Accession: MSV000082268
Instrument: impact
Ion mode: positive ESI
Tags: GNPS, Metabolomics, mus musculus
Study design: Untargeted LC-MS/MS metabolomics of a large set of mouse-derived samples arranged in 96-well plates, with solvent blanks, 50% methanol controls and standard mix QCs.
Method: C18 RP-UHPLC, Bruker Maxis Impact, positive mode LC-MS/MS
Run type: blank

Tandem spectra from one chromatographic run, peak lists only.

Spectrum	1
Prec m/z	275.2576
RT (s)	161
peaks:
124.086; 1.00
108.044; 0.68
156.011; 0.52
204.042; 0.31
213.112; 0.28
186.033; 0.21
92.050; 0.20
212.015; 0.19
169.970; 0.17
122.073; 0.11
254.062; 0.08
234.946; 0.06
179.968; 0.05
107.059; 0.05

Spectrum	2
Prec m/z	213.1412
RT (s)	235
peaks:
129.047; 1.00
111.037; 0.46
145.041; 0.26
113.015; 0.23
213.141; 0.19
195.128; 0.18
127.031; 0.14
131.027; 0.14
131.930; 0.14
149.940; 0.09
95.005; 0.09
90.904; 0.08
130.048; 0.07
84.959; 0.05
112.039; 0.04
179.100; 0.04

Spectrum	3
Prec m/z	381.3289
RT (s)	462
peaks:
381.329; 1.00
129.048; 0.14
363.319; 0.14
111.036; 0.11
145.042; 0.09
364.325; 0.07
127.030; 0.05
133.966; 0.05

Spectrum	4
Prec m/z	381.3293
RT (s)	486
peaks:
381.329; 1.00
129.047; 0.35
145.043; 0.24
111.035; 0.12
363.323; 0.11
127.029; 0.07
365.301; 0.07
130.047; 0.07
348.285; 0.06
366.304; 0.05
113.016; 0.05
364.318; 0.04

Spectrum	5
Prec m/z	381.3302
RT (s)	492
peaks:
381.328; 1.00
129.047; 0.29
145.043; 0.20
111.038; 0.19
363.322; 0.17
127.032; 0.10
347.289; 0.10
95.006; 0.06
365.292; 0.06
115.960; 0.05
364.324; 0.04
130.050; 0.04

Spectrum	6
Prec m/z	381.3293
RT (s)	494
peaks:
381.329; 1.00
129.047; 0.40
111.036; 0.22
363.317; 0.21
145.041; 0.14
365.303; 0.09
347.288; 0.09
115.958; 0.08
130.050; 0.07
131.026; 0.06
113.013; 0.06
364.319; 0.05
127.031; 0.05
361.308; 0.04

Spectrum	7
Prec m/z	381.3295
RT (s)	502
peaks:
381.329; 1.00
129.046; 0.28
363.317; 0.19
145.043; 0.14
111.036; 0.13
365.297; 0.11
364.323; 0.09
115.958; 0.06
131.027; 0.05
113.017; 0.05
127.032; 0.03
347.291; 0.03

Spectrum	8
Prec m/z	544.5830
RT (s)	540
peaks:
544.582; 1.00
542.568; 0.57

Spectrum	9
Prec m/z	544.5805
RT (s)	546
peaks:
544.583; 1.00
542.567; 0.49

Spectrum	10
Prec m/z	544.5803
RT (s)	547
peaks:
544.582; 1.00
542.567; 0.59

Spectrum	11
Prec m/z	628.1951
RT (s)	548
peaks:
355.068; 1.00
223.062; 0.60
299.061; 0.48
356.070; 0.46
225.042; 0.32
285.010; 0.29
371.100; 0.21
286.009; 0.19
359.029; 0.18
360.032; 0.14
281.049; 0.14
357.067; 0.14
300.060; 0.11
224.066; 0.11
301.060; 0.08
361.026; 0.08
341.017; 0.08
266.996; 0.07
73.047; 0.07
149.042; 0.07
226.044; 0.06
167.053; 0.06
373.080; 0.06
372.107; 0.06
625.035; 0.05
342.020; 0.05
429.090; 0.05

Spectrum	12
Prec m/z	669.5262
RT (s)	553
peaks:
669.524; 1.00
507.416; 0.42
283.262; 0.32
311.294; 0.30
339.226; 0.29
508.412; 0.19
340.229; 0.12
601.482; 0.08
583.415; 0.08
651.509; 0.07
312.304; 0.07
509.417; 0.07
653.499; 0.06
415.224; 0.05

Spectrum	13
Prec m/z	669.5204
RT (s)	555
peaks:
669.525; 1.00
339.228; 0.51
507.416; 0.36
311.292; 0.25
283.261; 0.22
508.417; 0.17
340.231; 0.16
653.495; 0.08
415.225; 0.08
583.417; 0.06
654.503; 0.06
509.412; 0.06
284.263; 0.05
341.222; 0.05
416.225; 0.05
651.512; 0.05
584.417; 0.05
197.014; 0.04
312.286; 0.04

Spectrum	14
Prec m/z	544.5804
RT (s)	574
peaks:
544.582; 1.00
542.567; 0.95

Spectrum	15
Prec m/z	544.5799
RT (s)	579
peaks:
544.582; 1.00
542.565; 0.91

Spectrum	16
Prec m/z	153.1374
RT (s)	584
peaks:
153.137; 1.00
125.104; 0.12
96.081; 0.09
111.088; 0.07
137.109; 0.05
98.082; 0.05

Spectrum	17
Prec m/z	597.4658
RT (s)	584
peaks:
507.416; 1.00
597.466; 0.47
508.418; 0.44
509.422; 0.11
581.435; 0.10
343.172; 0.08
582.440; 0.07
594.620; 0.05
510.421; 0.05
209.043; 0.04
511.354; 0.04
583.436; 0.04

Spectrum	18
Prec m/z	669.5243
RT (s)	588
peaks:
669.525; 1.00
507.415; 0.42
339.230; 0.34
508.423; 0.17
340.230; 0.17
651.508; 0.12
509.413; 0.10
653.499; 0.10
583.429; 0.09
283.266; 0.09
311.296; 0.09
284.264; 0.07
654.499; 0.07
601.488; 0.05

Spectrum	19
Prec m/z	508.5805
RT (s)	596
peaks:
508.581; 1.00
507.332; 0.04

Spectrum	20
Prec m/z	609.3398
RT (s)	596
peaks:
609.339; 1.00
607.422; 0.05

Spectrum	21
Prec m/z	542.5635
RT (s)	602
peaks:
542.566; 1.00
107.967; 0.02
540.550; 0.02

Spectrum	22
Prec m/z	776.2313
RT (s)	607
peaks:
355.068; 1.00
299.061; 0.52
371.102; 0.42
356.070; 0.34
359.031; 0.30
223.063; 0.26
429.088; 0.25
285.009; 0.21
357.065; 0.20
297.080; 0.17
372.100; 0.17
341.019; 0.15
149.044; 0.13
430.089; 0.13
281.053; 0.12
445.120; 0.11
224.065; 0.10
300.061; 0.10
266.999; 0.09
167.056; 0.09
373.096; 0.07
301.061; 0.07
415.035; 0.07
225.043; 0.07
360.028; 0.07
431.086; 0.06
361.024; 0.06
446.125; 0.05

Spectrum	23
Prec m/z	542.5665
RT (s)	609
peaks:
542.566; 1.00
123.034; 0.02

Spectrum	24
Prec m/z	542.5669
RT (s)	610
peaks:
542.567; 1.00
540.554; 0.02

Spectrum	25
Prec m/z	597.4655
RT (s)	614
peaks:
507.416; 1.00
597.468; 0.47
508.420; 0.35
581.433; 0.17
509.418; 0.16
343.165; 0.11
312.322; 0.08
582.434; 0.05

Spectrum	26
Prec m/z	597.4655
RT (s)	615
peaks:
507.416; 1.00
508.420; 0.51
597.468; 0.44
343.171; 0.19
509.418; 0.17
581.434; 0.16
209.048; 0.07
582.435; 0.05
511.360; 0.04
594.614; 0.04
213.004; 0.04
595.390; 0.04

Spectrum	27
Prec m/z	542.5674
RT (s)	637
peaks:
542.565; 1.00

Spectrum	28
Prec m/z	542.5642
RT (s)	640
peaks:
542.566; 1.00
542.484; 0.03

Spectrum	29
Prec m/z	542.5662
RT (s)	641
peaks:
542.565; 1.00
540.548; 0.03

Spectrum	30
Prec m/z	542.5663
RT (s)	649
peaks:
542.566; 1.00
540.550; 0.05

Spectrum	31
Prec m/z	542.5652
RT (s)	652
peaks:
542.567; 1.00
540.549; 0.04

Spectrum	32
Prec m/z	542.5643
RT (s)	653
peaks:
542.565; 1.00
540.553; 0.04

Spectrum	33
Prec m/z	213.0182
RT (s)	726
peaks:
162.992; 1.00
148.976; 0.46
172.986; 0.31
164.991; 0.29
129.047; 0.19
158.973; 0.18
174.986; 0.15
150.972; 0.13
163.993; 0.08
111.036; 0.08
62.927; 0.05
131.927; 0.05
145.041; 0.04
195.134; 0.04
173.987; 0.04
193.001; 0.04
123.965; 0.04
160.974; 0.03
